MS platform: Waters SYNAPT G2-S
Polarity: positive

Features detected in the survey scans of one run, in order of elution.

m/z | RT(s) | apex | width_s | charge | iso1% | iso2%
158.961 | 317 | 9.8e2 | 138 | - | - | -
209.939 | 317 | 8.5e2 | 76 | - | - | -
131.049 | 317 | 6.4e2 | 24 | - | - | -
345.177 | 317 | 4.7e2 | 33 | - | - | -
124.956 | 317 | 4.5e2 | 71 | - | - | -
214.918 | 317 | 4.3e2 | 69 | - | - | -
309.936 | 317 | 4.1e2 | 56 | - | - | -
179.063 | 317 | 4.1e2 | 56 | - | - | -
201.888 | 317 | 4.0e2 | 31 | - | - | -
227.884 | 317 | 2.2e2 | 33 | - | - | -
271.206 | 321 | 2.7e3 | 16 | - | - | -
233.078 | 321 | 2.3e3 | 23 | - | - | -
383.131 | 321 | 1.9e3 | 20 | - | - | -
253.195 | 321 | 1.6e3 | 16 | - | - | -
126.972 | 321 | 1.4e3 | 157 | - | - | -
136.931 | 321 | 1.0e3 | 189 | - | - | -
250.899 | 321 | 7.3e2 | 71 | - | - | -
201.956 | 321 | 6.1e2 | 176 | - | - | -
560.289 | 321 | 5.7e2 | 15 | - | - | -
235.169 | 326 | 2.3e3 | 16 | - | - | -
217.159 | 326 | 2.0e3 | 16 | - | - | -
190.933 | 326 | 1.9e3 | 89 | - | - | -
125.096 | 326 | 1.9e3 | 13 | - | - | -
370.222 | 326 | 1.7e3 | 28 | - | - | -
151.922 | 326 | 1.2e3 | 126 | - | - | -
117.935 | 326 | 9.2e2 | 189 | - | - | -
149.024 | 326 | 6.9e2 | 16 | - | - | -
179.918 | 326 | 4.1e2 | 33 | - | - | -
307.861 | 326 | 3.7e2 | 41 | - | - | -
239.059 | 329 | 1.7e3 | 31 | - | - | -
125.986 | 329 | 1.4e3 | 275 | - | - | -
245.077 | 329 | 1.2e3 | 28 | - | - | -
208.944 | 329 | 9.4e2 | 61 | - | - | -
131.950 | 329 | 5.5e2 | 161 | - | - | -
207.111 | 329 | 5.4e2 | 13 | - | - | -
210.034 | 329 | 4.3e2 | 33 | - | - | -
309.180 | 329 | 4.3e2 | 53 | - | - | -
111.969 | 329 | 2.6e2 | 23 | - | - | -
215.016 | 329 | 2.5e2 | 36 | - | - | -
123.080 | 334 | 2.0e3 | 21 | - | - | -
407.129 | 334 | 1.5e3 | 23 | - | - | -
175.075 | 334 | 1.3e3 | 25 | - | - | -
141.959 | 334 | 1.1e3 | 242 | - | - | -
231.099 | 334 | 8.0e2 | 45 | - | - | -
267.055 | 334 | 4.5e2 | 28 | - | - | -
316.211 | 334 | 3.9e2 | 28 | - | - | -
138.990 | 334 | 3.9e2 | 21 | - | - | -
117.960 | 334 | 3.5e2 | 63 | - | - | -
473.196 | 337 | 1.0e3 | 13 | - | - | -
142.967 | 337 | 8.3e2 | 129 | - | - | -
107.049 | 337 | 8.1e2 | 28 | - | - | -
193.126 | 337 | 4.6e2 | 16 | - | - | -
101.940 | 337 | 3.3e2 | 68 | - | - | -
410.149 | 342 | 8.7e2 | 23 | - | - | -
167.917 | 342 | 8.0e2 | 169 | - | - | -
345.187 | 345 | 2.6e3 | 25 | 1 | 16 | -
255.157 | 345 | 6.3e2 | 33 | - | - | -
425.141 | 349 | 2.8e3 | 33 | - | - | -
447.163 | 349 | 5.5e2 | 20 | - | - | -
125.096 | 354 | 2.5e3 | 17 | - | - | -
269.136 | 354 | 2.3e3 | 24 | - | - | -
221.117 | 354 | 2.0e3 | 17 | - | - | -
239.089 | 354 | 1.8e3 | 20 | - | - | -
223.132 | 354 | 1.6e3 | 45 | - | - | -
425.175 | 354 | 1.3e3 | 25 | - | - | -
211.132 | 354 | 1.2e3 | 29 | - | - | -
267.173 | 357 | 2.8e3 | 32 | - | - | -
197.132 | 357 | 2.7e3 | 29 | - | - | -
128.062 | 357 | 2.5e3 | 54 | - | - | -
157.101 | 357 | 2.4e3 | 62 | - | - | -
141.070 | 357 | 2.2e3 | 22 | - | - | -
129.069 | 357 | 1.8e3 | 57 | - | - | -
183.117 | 357 | 1.8e3 | 54 | - | - | -
149.059 | 357 | 8.8e2 | 17 | - | - | -
152.062 | 357 | 7.7e2 | 46 | - | - | -
187.112 | 362 | 2.2e3 | 29 | - | - | -
282.110 | 362 | 2.1e3 | 20 | - | - | -
261.111 | 362 | 8.5e2 | 45 | - | - | -
352.209 | 366 | 2.8e3 | 29 | - | - | -
201.127 | 366 | 2.7e3 | 17 | - | - | -
431.187 | 366 | 2.2e3 | 22 | - | - | -
151.075 | 366 | 1.9e3 | 34 | - | - | -
427.156 | 366 | 1.8e3 | 29 | - | - | -
217.122 | 366 | 1.6e3 | 41 | - | - | -
451.189 | 366 | 1.5e3 | 29 | - | - | -
339.178 | 366 | 1.3e3 | 66 | - | - | -
309.129 | 366 | 1.3e3 | 42 | - | - | -
245.116 | 366 | 1.0e3 | 45 | - | - | -
433.147 | 366 | 9.6e2 | 29 | - | - | -
191.070 | 366 | 8.9e2 | 32 | - | - | -
449.141 | 366 | 7.4e2 | 25 | - | - | -
121.065 | 370 | 2.6e3 | 34 | - | - | -
221.081 | 370 | 2.5e3 | 32 | - | - | -
324.181 | 370 | 1.9e3 | 20 | - | - | -
471.160 | 370 | 1.9e3 | 16 | - | - | -
236.167 | 370 | 1.2e3 | 44 | - | - | -
177.164 | 370 | 1.2e3 | 49 | - | - | -
179.070 | 370 | 1.1e3 | 32 | - | - | -
379.174 | 370 | 9.5e2 | 41 | - | - | -
522.234 | 374 | 2.8e3 | 20 | - | - | -
311.145 | 374 | 2.8e3 | 20 | - | - | -
489.246 | 374 | 2.7e3 | 20 | - | - | -
342.227 | 374 | 2.2e3 | 41 | - | - | -
487.174 | 374 | 2.0e3 | 20 | - | - | -
235.094 | 374 | 1.6e3 | 24 | - | - | -
433.182 | 374 | 1.4e3 | 37 | - | - | -
471.217 | 374 | 1.1e3 | 37 | - | - | -
233.153 | 378 | 2.6e3 | 41 | - | - | -
263.126 | 378 | 2.4e3 | 20 | - | - | -
139.112 | 378 | 2.4e3 | 24 | - | - | -
429.170 | 378 | 2.2e3 | 25 | - | - | -
283.205 | 378 | 1.7e3 | 25 | - | - | -
439.155 | 378 | 1.3e3 | 44 | - | - | -
185.115 | 378 | 1.2e3 | 42 | - | - | -
207.139 | 378 | 9.3e2 | 74 | - | - | -
169.101 | 378 | 7.9e2 | 61 | - | - | -
141.019 | 378 | 7.1e2 | 45 | - | - | -
109.101 | 382 | 2.2e3 | 49 | - | - | -
203.070 | 382 | 2.1e3 | 32 | - | - | -
318.211 | 382 | 2.0e3 | 25 | - | - | -
221.154 | 382 | 1.8e3 | 71 | - | - | -
291.157 | 382 | 1.5e3 | 66 | - | - | -
232.997 | 382 | 1.5e3 | 58 | - | - | -
395.239 | 382 | 1.5e3 | 46 | - | - | -
371.258 | 382 | 1.5e3 | 29 | - | - | -
319.152 | 382 | 1.4e3 | 58 | - | - | -
155.085 | 382 | 1.3e3 | 54 | - | - | -
553.260 | 382 | 1.1e3 | 42 | - | - | -
305.135 | 382 | 1.1e3 | 58 | - | - | -
551.245 | 382 | 7.8e2 | 46 | - | - | -
317.135 | 382 | 6.4e2 | 37 | - | - | -
335.183 | 386 | 3.0e3 | 17 | - | - | -
171.117 | 386 | 2.8e3 | 17 | - | - | -
239.163 | 386 | 2.6e3 | 22 | - | - | -
289.215 | 386 | 2.5e3 | 24 | - | - | -
172.976 | 386 | 2.5e3 | 98 | - | - | -
213.164 | 386 | 2.1e3 | 22 | - | - | -
501.228 | 386 | 2.1e3 | 29 | - | - | -
169.122 | 386 | 1.8e3 | 49 | - | - | -
185.132 | 386 | 1.8e3 | 71 | - | - | -
211.148 | 386 | 1.5e3 | 32 | - | - | -
107.049 | 386 | 1.4e3 | 46 | - | - | -
203.143 | 386 | 1.4e3 | 53 | - | - | -
335.147 | 386 | 1.3e3 | 29 | - | - | -
189.127 | 386 | 9.2e2 | 90 | - | - | -
153.068 | 386 | 8.8e2 | 37 | - | - | -
463.231 | 391 | 2.8e3 | 24 | - | - | -
303.157 | 391 | 1.8e3 | 61 | - | - | -
351.214 | 391 | 1.8e3 | 25 | - | - | -
451.155 | 391 | 1.6e3 | 42 | - | - | -
441.172 | 391 | 1.6e3 | 17 | - | - | -
401.213 | 391 | 1.6e3 | 32 | - | - | -
249.148 | 391 | 1.5e3 | 32 | - | - | -
161.059 | 391 | 1.5e3 | 42 | - | - | -
393.223 | 391 | 1.4e3 | 25 | - | - | -
221.117 | 391 | 1.3e3 | 37 | - | - | -
310.164 | 391 | 1.1e3 | 29 | - | - | -
159.081 | 391 | 8.0e2 | 53 | - | - | -
337.162 | 394 | 2.9e3 | 24 | - | - | -
333.240 | 394 | 2.8e3 | 34 | - | - | -
383.105 | 394 | 2.7e3 | 20 | - | - | -
481.203 | 394 | 2.6e3 | 34 | - | - | -
259.167 | 394 | 2.5e3 | 17 | - | - | -
173.132 | 394 | 2.4e3 | 66 | - | - | -
349.199 | 394 | 2.2e3 | 46 | - | - | -
263.163 | 394 | 2.1e3 | 37 | - | - | -
219.138 | 394 | 2.0e3 | 69 | - | - | -
205.087 | 394 | 2.0e3 | 46 | - | - | -
229.158 | 394 | 2.0e3 | 46 | - | - | -
247.169 | 394 | 1.9e3 | 78 | - | - | -
205.122 | 394 | 1.8e3 | 71 | - | - | -
118.065 | 394 | 1.8e3 | 78 | - | - | -
173.096 | 394 | 1.7e3 | 29 | - | - | -
163.112 | 394 | 1.6e3 | 29 | - | - | -
307.151 | 394 | 1.6e3 | 44 | - | - | -
397.183 | 394 | 1.3e3 | 44 | - | - | -
191.143 | 394 | 1.3e3 | 86 | - | - | -
165.070 | 394 | 1.2e3 | 74 | - | - | -
425.177 | 394 | 1.2e3 | 17 | - | - | -
391.208 | 394 | 1.0e3 | 53 | - | - | -
215.143 | 394 | 9.1e2 | 74 | - | - | -
227.180 | 394 | 8.6e2 | 50 | - | - | -
331.190 | 394 | 8.1e2 | 70 | - | - | -
143.086 | 399 | 2.0e3 | 66 | - | - | -
461.177 | 399 | 1.6e3 | 32 | - | - | -
309.168 | 399 | 1.2e3 | 83 | - | - | -
333.205 | 399 | 1.1e3 | 34 | - | - | -
233.116 | 403 | 2.6e3 | 58 | - | - | -
245.152 | 403 | 2.5e3 | 20 | - | - | -
324.215 | 403 | 1.8e3 | 16 | - | - | -
175.148 | 403 | 1.7e3 | 86 | - | - | -
375.178 | 403 | 1.7e3 | 32 | - | - | -
231.138 | 403 | 1.6e3 | 58 | - | - | -
265.142 | 403 | 1.5e3 | 54 | - | - | -
509.233 | 403 | 1.4e3 | 54 | - | - | -
367.209 | 403 | 1.0e3 | 54 | - | - | -
165.128 | 403 | 9.4e2 | 41 | - | - | -
360.217 | 406 | 2.6e3 | 29 | - | - | -
207.174 | 406 | 2.3e3 | 12 | - | - | -
193.122 | 406 | 2.0e3 | 37 | - | - | -
177.127 | 406 | 1.7e3 | 78 | - | - | -
539.281 | 406 | 1.5e3 | 37 | - | - | -
261.146 | 406 | 1.5e3 | 66 | - | - | -
175.112 | 406 | 1.5e3 | 71 | - | - | -
429.208 | 406 | 1.2e3 | 24 | - | - | -
407.204 | 406 | 7.6e2 | 25 | - | - | -
190.933 | 406 | 6.5e2 | 60 | - | - | -
373.273 | 411 | 2.7e3 | 17 | - | - | -
483.217 | 411 | 2.1e3 | 49 | - | - | -
421.184 | 411 | 1.9e3 | 12 | - | - | -
361.200 | 411 | 1.7e3 | 17 | - | - | -
347.183 | 411 | 1.7e3 | 32 | - | - | -
323.182 | 411 | 1.5e3 | 74 | - | - | -
414.268 | 411 | 1.1e3 | 103 | - | - | -
421.218 | 411 | 8.6e2 | 20 | - | - | -
247.132 | 411 | 8.4e2 | 36 | - | - | -
267.194 | 411 | 6.0e2 | 45 | - | - | -
541.296 | 411 | 5.4e2 | 57 | - | - | -
519.218 | 415 | 2.5e3 | 29 | - | - | -
339.267 | 415 | 2.4e3 | 22 | - | - | -
324.120 | 415 | 2.1e3 | 20 | - | - | -
195.138 | 415 | 1.7e3 | 74 | - | - | -
353.193 | 415 | 1.7e3 | 50 | - | - | -
261.184 | 415 | 1.1e3 | 37 | - | - | -
243.210 | 415 | 1.0e3 | 49 | - | - | -
307.188 | 415 | 1.0e3 | 50 | - | - | -
521.268 | 415 | 9.2e2 | 34 | - | - | -
467.225 | 415 | 7.6e2 | 24 | - | - | -
149.133 | 420 | 2.9e3 | 29 | - | - | -
455.224 | 420 | 2.2e3 | 25 | - | - | -
426.265 | 420 | 2.0e3 | 37 | - | - | -
283.243 | 420 | 1.5e3 | 36 | - | - | -
537.263 | 420 | 1.5e3 | 20 | - | - | -
443.222 | 423 | 2.5e3 | 20 | - | - | -
273.185 | 423 | 1.3e3 | 61 | - | - | -
309.204 | 423 | 1.1e3 | 29 | - | - | -
377.228 | 423 | 1.0e3 | 45 | - | - | -
335.220 | 423 | 7.5e2 | 40 | - | - | -
177.164 | 423 | 6.1e2 | 28 | - | - | -
507.219 | 423 | 5.5e2 | 28 | - | - | -
249.146 | 423 | 5.4e2 | 24 | - | - | -
193.159 | 423 | 5.0e2 | 32 | - | - | -
281.173 | 428 | 2.6e3 | 29 | - | - | -
438.216 | 428 | 2.3e3 | 57 | - | - | -
217.121 | 428 | 2.2e3 | 24 | - | - | -
551.215 | 428 | 2.1e3 | 28 | - | - | -
479.225 | 428 | 2.0e3 | 29 | - | - | -
215.179 | 428 | 1.8e3 | 29 | - | - | -
251.163 | 428 | 1.7e3 | 78 | - | - | -
318.251 | 428 | 1.2e3 | 37 | - | - | -
277.216 | 428 | 1.1e3 | 25 | - | - | -
362.231 | 428 | 9.7e2 | 37 | - | - | -
301.154 | 432 | 2.7e3 | 25 | - | - | -
463.191 | 432 | 2.2e3 | 44 | - | - | -
379.245 | 432 | 1.1e3 | 28 | - | - | -
287.163 | 432 | 9.2e2 | 49 | - | - | -
397.307 | 432 | 7.5e2 | 44 | - | - | -
156.042 | 432 | 5.4e2 | 33 | - | - | -
384.273 | 435 | 2.1e3 | 40 | - | - | -
469.204 | 435 | 1.6e3 | 15 | - | - | -
467.221 | 435 | 1.5e3 | 17 | - | - | -
283.171 | 435 | 7.0e2 | 25 | - | - | -
315.193 | 435 | 3.6e2 | 25 | - | - | -
459.193 | 440 | 1.3e3 | 37 | - | - | -
308.208 | 440 | 7.4e2 | 42 | - | - | -
513.207 | 440 | 7.1e2 | 20 | - | - | -
471.254 | 440 | 6.3e2 | 28 | - | - | -
289.141 | 443 | 5.7e2 | 25 | - | - | -
517.233 | 443 | 3.2e2 | 16 | - | - | -
315.170 | 448 | 2.7e3 | 16 | - | - | -
249.184 | 448 | 2.6e3 | 20 | - | - | -
271.188 | 448 | 2.3e3 | 20 | - | - | -
289.177 | 448 | 2.0e3 | 16 | - | - | -
301.179 | 448 | 1.7e3 | 28 | - | - | -
469.238 | 448 | 1.4e3 | 16 | - | - | -
319.188 | 448 | 1.2e3 | 16 | - | - | -
162.113 | 448 | 8.5e2 | 16 | - | - | -
441.181 | 448 | 7.4e2 | 16 | - | - | -
116.972 | 448 | 5.0e2 | 59 | - | - | -
481.272 | 448 | 5.0e2 | 25 | - | - | -
464.282 | 448 | 4.8e2 | 33 | - | - | -
383.328 | 448 | 3.6e2 | 20 | - | - | -
495.254 | 451 | 1.2e3 | 53 | - | - | -
245.153 | 451 | 4.4e2 | 31 | - | - | -
229.066 | 451 | 2.9e2 | 43 | - | - | -
493.275 | 456 | 2.4e3 | 12 | - | - | -
405.224 | 456 | 1.4e3 | 12 | - | - | -
149.023 | 456 | 8.4e2 | 15 | - | - | -
295.225 | 456 | 3.0e2 | 28 | - | - | -
116.963 | 456 | 3.0e2 | 33 | - | - | -
309.200 | 456 | 2.8e2 | 25 | - | - | -
433.183 | 460 | 1.6e3 | 16 | - | - | -
537.299 | 460 | 8.9e2 | 28 | - | - | -
113.964 | 460 | 8.4e2 | 43 | - | - | -
497.267 | 460 | 4.8e2 | 36 | - | - | -
371.162 | 460 | 3.9e2 | 41 | - | - | -
110.010 | 460 | 2.6e2 | 40 | - | - | -
221.115 | 460 | 2.0e2 | 44 | - | - | -
228.269 | 463 | 1.0e3 | 15 | - | - | -
465.283 | 463 | 3.1e2 | 33 | - | - | -
280.095 | 463 | 2.3e2 | 56 | - | - | -
557.246 | 463 | 2.0e2 | 33 | - | - | -
505.276 | 468 | 7.6e2 | 41 | - | - | -
447.232 | 468 | 4.6e2 | 28 | - | - | -
293.172 | 468 | 4.1e2 | 39 | - | - | -
414.272 | 468 | 3.9e2 | 25 | - | - | -
491.262 | 468 | 3.9e2 | 25 | - | - | -
449.202 | 468 | 2.6e2 | 36 | - | - | -
421.217 | 471 | 2.6e3 | 23 | - | - | -
350.254 | 471 | 2.4e3 | 28 | 1 | 30 | -
259.167 | 476 | 1.6e3 | 36 | - | - | -
300.326 | 476 | 9.6e2 | 13 | - | - | -
237.184 | 476 | 8.6e2 | 28 | - | - | -
171.149 | 476 | 7.8e2 | 109 | - | - | -
143.981 | 476 | 5.1e2 | 104 | - | - | -
140.962 | 476 | 2.3e2 | 88 | - | - | -
272.294 | 479 | 2.6e3 | 33 | - | - | -
338.302 | 479 | 1.3e3 | 13 | - | - | -
121.029 | 484 | 1.6e3 | 23 | - | - | -
140.995 | 484 | 5.9e2 | 132 | - | - | -
167.986 | 484 | 4.3e2 | 76 | - | - | -
125.972 | 484 | 3.3e2 | 72 | - | - | -
195.121 | 484 | 2.6e2 | 33 | - | - | -
249.148 | 484 | 2.6e2 | 20 | - | - | -
303.197 | 484 | 1.7e2 | 28 | - | - | -
337.234 | 488 | 2.8e3 | 20 | - | - | -
307.187 | 488 | 2.0e3 | 16 | - | - | -
237.146 | 488 | 1.6e3 | 16 | - | - | -
381.259 | 488 | 7.5e2 | 12 | - | - | -
323.160 | 488 | 5.4e2 | 33 | - | - | -
137.964 | 488 | 4.0e2 | 115 | - | - | -
112.967 | 488 | 3.2e2 | 43 | - | - | -
218.108 | 488 | 2.2e2 | 36 | - | - | -
118.975 | 488 | 2.0e2 | 31 | - | - | -
158.962 | 488 | 1.8e2 | 33 | - | - | -
145.105 | 488 | 1.6e2 | 20 | - | - | -
100.510 | 491 | 8.3e2 | 104 | - | - | -
351.214 | 491 | 6.1e2 | 23 | - | - | -
245.879 | 491 | 3.8e2 | 56 | - | - | -
104.954 | 491 | 3.0e2 | 71 | - | - | -
359.215 | 491 | 2.9e2 | 28 | - | - | -
109.969 | 491 | 2.5e2 | 48 | - | - | -
100.014 | 491 | 2.3e2 | 56 | - | - | -
367.244 | 496 | 2.5e3 | 13 | - | - | -
256.299 | 496 | 8.8e2 | 24 | - | - | -
194.118 | 496 | 7.9e2 | 206 | - | - | -
102.954 | 496 | 7.4e2 | 79 | - | - | -
405.169 | 496 | 3.1e2 | 23 | - | - | -
289.126 | 496 | 2.6e2 | 52 | - | - | -
235.132 | 496 | 2.0e2 | 16 | - | - | -
395.238 | 499 | 1.7e3 | 20 | - | - | -
117.960 | 499 | 1.3e3 | 137 | - | - | -
249.182 | 499 | 1.1e3 | 21 | - | - | -
184.887 | 499 | 8.6e2 | 84 | - | - | -
143.959 | 499 | 8.2e2 | 89 | - | - | -
101.964 | 499 | 4.6e2 | 84 | - | - | -
132.056 | 499 | 4.1e2 | 56 | - | - | -
119.957 | 499 | 3.5e2 | 48 | - | - | -
134.071 | 499 | 2.7e2 | 51 | - | - | -
385.177 | 504 | 1.1e3 | 33 | 1 | 35 | -
215.889 | 504 | 6.0e2 | 56 | - | - | -
200.200 | 504 | 4.1e2 | 24 | - | - | -
182.962 | 504 | 3.7e2 | 115 | - | - | -
136.048 | 504 | 1.6e2 | 28 | - | - | -
402.357 | 507 | 1.9e3 | 12 | - | - | -
286.309 | 507 | 1.9e3 | 16 | - | - | -
436.342 | 507 | 8.8e2 | 20 | - | - | -
165.991 | 507 | 8.4e2 | 92 | - | - | -
393.222 | 507 | 5.2e2 | 20 | - | - | -
138.973 | 507 | 2.4e2 | 39 | - | - | -
130.066 | 507 | 2.1e2 | 23 | - | - | -
116.962 | 507 | 2.0e2 | 56 | - | - | -
167.057 | 507 | 1.9e2 | 31 | - | - | -
304.298 | 512 | 1.2e3 | 20 | - | - | -
243.135 | 512 | 8.5e2 | 16 | - | - | -
138.981 | 512 | 3.3e2 | 112 | - | - | -
145.954 | 512 | 3.2e2 | 108 | - | - | -
128.958 | 512 | 2.9e2 | 68 | - | - | -
135.970 | 512 | 2.7e2 | 80 | - | - | -
479.185 | 512 | 2.1e2 | 24 | - | - | -
349.183 | 512 | 2.0e2 | 20 | - | - | -
141.983 | 515 | 2.9e3 | 119 | - | - | -
263.198 | 515 | 1.7e3 | 24 | - | - | -
287.199 | 515 | 3.5e2 | 36 | - | - | -
401.151 | 515 | 2.4e2 | 64 | - | - | -
137.108 | 515 | 2.3e2 | 24 | - | - | -
114.979 | 515 | 1.9e2 | 28 | - | - | -
282.279 | 519 | 1.3e3 | 20 | - | - | -
322.271 | 519 | 8.0e2 | 15 | - | - | -
133.975 | 519 | 6.4e2 | 80 | - | - | -
293.209 | 519 | 6.3e2 | 48 | - | - | -
449.197 | 519 | 1.8e2 | 20 | - | - | -
360.363 | 524 | 2.8e3 | 16 | - | - | -
335.219 | 524 | 1.8e3 | 16 | - | - | -
245.882 | 524 | 3.0e2 | 35 | - | - | -
126.960 | 527 | 1.2e3 | 100 | - | - | -
329.211 | 527 | 9.5e2 | 25 | - | - | -
133.930 | 527 | 1.9e2 | 95 | - | - | -
124.965 | 532 | 2.7e3 | 104 | - | - | -
277.213 | 532 | 2.0e3 | 20 | - | - | -
